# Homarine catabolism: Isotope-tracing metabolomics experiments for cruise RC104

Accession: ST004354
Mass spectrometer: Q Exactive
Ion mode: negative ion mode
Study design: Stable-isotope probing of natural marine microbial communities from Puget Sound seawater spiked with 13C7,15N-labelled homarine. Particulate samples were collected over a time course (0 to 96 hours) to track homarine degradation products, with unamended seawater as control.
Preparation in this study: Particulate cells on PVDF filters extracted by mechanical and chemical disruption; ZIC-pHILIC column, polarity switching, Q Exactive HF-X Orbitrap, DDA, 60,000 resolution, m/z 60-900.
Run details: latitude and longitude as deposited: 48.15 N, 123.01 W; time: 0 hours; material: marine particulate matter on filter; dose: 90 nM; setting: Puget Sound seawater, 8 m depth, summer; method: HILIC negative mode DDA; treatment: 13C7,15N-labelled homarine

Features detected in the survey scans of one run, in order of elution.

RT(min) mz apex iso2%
13.39 135.035 1.5e4 -
13.39 248.973 1.2e4 -
13.41 103.002 8.2e4 -
13.41 61.998 3.2e4 -
13.41 264.943 2.2e4 -
13.41 274.944 1.9e4 -
13.41 250.922 1.9e4 -
13.41 293.176 1.9e4 -
13.41 138.913 1.5e4 -
13.41 340.916 1.2e4 -
13.43 115.002 4.9e4 -
13.43 211.279 4.7e4 -
13.43 92.049 3.7e4 -
13.43 140.011 2.7e4 -
13.43 203.928 1.7e4 -
13.43 212.123 1.3e4 -
13.45 61.026 1.9e4 -
13.45 166.022 1.5e4 -
13.45 296.897 1.3e4 -
13.45 229.012 1.2e4 -
13.45 228.933 1.2e4 -
13.45 199.956 1.2e4 -
13.45 89.013 1.1e4 -
13.47 198.955 3.9e4 -
13.47 110.043 1.7e4 -
13.47 253.924 1.3e4 -
13.47 129.055 1.3e4 -
13.49 61.036 3.0e4 -
13.49 141.965 1.9e4 -
13.49 390.866 1.2e4 -
13.51 248.965 2.1e4 -
13.51 114.900 1.3e4 -
13.51 347.881 1.3e4 -
13.51 179.941 1.1e4 -
13.54 288.958 1.9e4 -
13.54 63.991 1.7e4 -
13.54 221.154 1.2e4 -
13.56 116.019 1.7e4 -
13.56 262.414 1.5e4 -
13.56 211.066 1.3e4 -
